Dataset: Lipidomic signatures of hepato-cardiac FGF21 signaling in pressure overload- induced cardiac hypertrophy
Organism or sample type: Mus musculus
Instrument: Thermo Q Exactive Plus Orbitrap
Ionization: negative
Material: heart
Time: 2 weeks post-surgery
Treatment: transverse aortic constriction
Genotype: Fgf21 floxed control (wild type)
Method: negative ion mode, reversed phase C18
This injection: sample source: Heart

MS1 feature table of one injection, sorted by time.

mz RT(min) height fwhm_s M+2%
592.3628 1.44 2.0e5 13 -
456.8333 1.48 7.5e4 23 -
256.9065 1.53 2.4e5 24 -
580.3630 1.55 6.7e4 10 -
466.2944 1.57 1.6e5 7 -
552.3681 1.58 1.0e5 7 -
234.8196 1.59 6.5e4 17 -
260.8991 1.61 1.3e5 24 -
202.8622 1.61 9.6e4 25 -
300.7846 1.62 7.2e4 18 -
161.9124 1.63 1.2e5 24 -
220.8869 1.64 2.2e5 2 -
222.8839 1.64 1.2e5 5 -
245.0041 1.64 6.7e4 14 -
202.8564 1.65 3.8e5 24 -
199.8638 1.65 9.2e4 22 -
242.9057 1.65 8.0e4 22 -
401.1432 1.66 1.1e5 6 -
477.3439 1.66 8.9e4 7 -
417.8765 1.68 8.9e4 22 -
197.8559 1.68 8.9e4 24 -
402.8815 1.72 7.3e4 7 -
277.8750 1.72 6.8e4 24 -
212.9971 1.75 1.2e5 3 -
216.8456 1.75 8.4e4 11 -
353.0247 1.75 7.7e4 28 -
508.3313 1.76 2.5e5 7 -
188.9972 1.76 1.5e5 25 -
314.8610 1.76 1.2e5 14 -
276.9916 1.76 7.7e4 23 -
171.0189 1.76 7.7e4 45 -
821.2152 1.76 7.5e4 10 -
164.9957 1.76 7.1e4 25 -
718.2927 1.77 2.5e5 8 -
698.3208 1.77 1.4e5 7 -
186.9978 1.77 1.0e5 13 -
561.0376 1.77 8.6e4 12 -
368.9997 1.77 7.4e4 4 -
479.0342 1.77 6.8e4 23 -
675.0471 1.77 6.4e4 12 -
340.8601 1.78 1.3e5 10 -
209.0036 1.78 1.3e5 11 -
392.8385 1.78 1.2e5 10 -
308.9982 1.78 8.4e4 23 -
281.0057 1.78 7.0e4 13 -
435.0277 1.78 6.7e4 7 -
558.3339 1.79 1.6e5 7 -
636.3503 1.79 1.5e5 9 -
406.1460 1.79 1.2e5 6 -
671.2859 1.79 1.1e5 8 -
585.3523 1.79 9.7e4 9 -
245.0041 1.79 9.6e4 5 -
622.3134 1.79 8.8e4 6 -
365.0249 1.79 8.7e4 13 -
336.9936 1.79 7.5e4 25 -
257.0053 1.79 7.4e4 25 -
349.0136 1.79 6.8e4 25 -
565.0491 1.79 6.8e4 12 -
252.9906 1.79 6.7e4 25 -
356.9083 1.79 6.6e4 11 -
224.9980 1.79 6.4e4 26 -
671.0357 1.79 6.4e4 8 -
343.8535 1.80 1.4e5 13 -
152.9957 1.80 1.2e5 24 -
465.0183 1.80 8.9e4 10 -
525.0194 1.80 7.0e4 11 -
551.0336 1.80 6.9e4 14 -
391.8410 1.80 6.5e4 13 -
187.9409 1.80 6.5e4 19 -
682.3402 1.81 3.5e5 9 -
819.2171 1.81 1.4e5 8 -
190.9928 1.81 9.1e4 12 -
533.0423 1.81 8.7e4 6 -
289.0119 1.81 8.6e4 13 -
230.9882 1.81 8.6e4 9 -
381.0200 1.81 7.5e4 23 -
469.0298 1.81 7.1e4 25 -
455.0145 1.81 6.8e4 25 -
487.0209 1.81 6.8e4 7 -
472.3646 1.83 1.5e5 9 -
820.2153 1.83 1.4e5 10 -
283.2646 1.83 1.2e5 9 -
509.3330 1.83 7.9e4 8 -
527.0349 1.83 7.5e4 10 -
295.0014 1.83 6.6e4 27 -
369.0362 1.83 6.6e4 23 -
559.0213 1.83 6.5e4 10 -
210.9161 1.84 6.8e4 28 -
437.0237 1.85 7.7e4 23 -
333.0187 1.86 9.3e4 23 -
177.9020 1.86 8.1e4 7 -
520.3858 1.86 7.8e4 7 -
483.0091 1.86 6.9e4 15 -
367.0042 1.86 6.6e4 15 -
301.9559 1.87 1.0e5 6 -
1003.6745 1.87 9.8e4 4 -
358.8485 1.87 8.5e4 18 -
234.9997 1.87 8.5e4 26 -
564.3314 1.88 1.0e5 14 -
208.9836 1.88 6.9e4 25 -
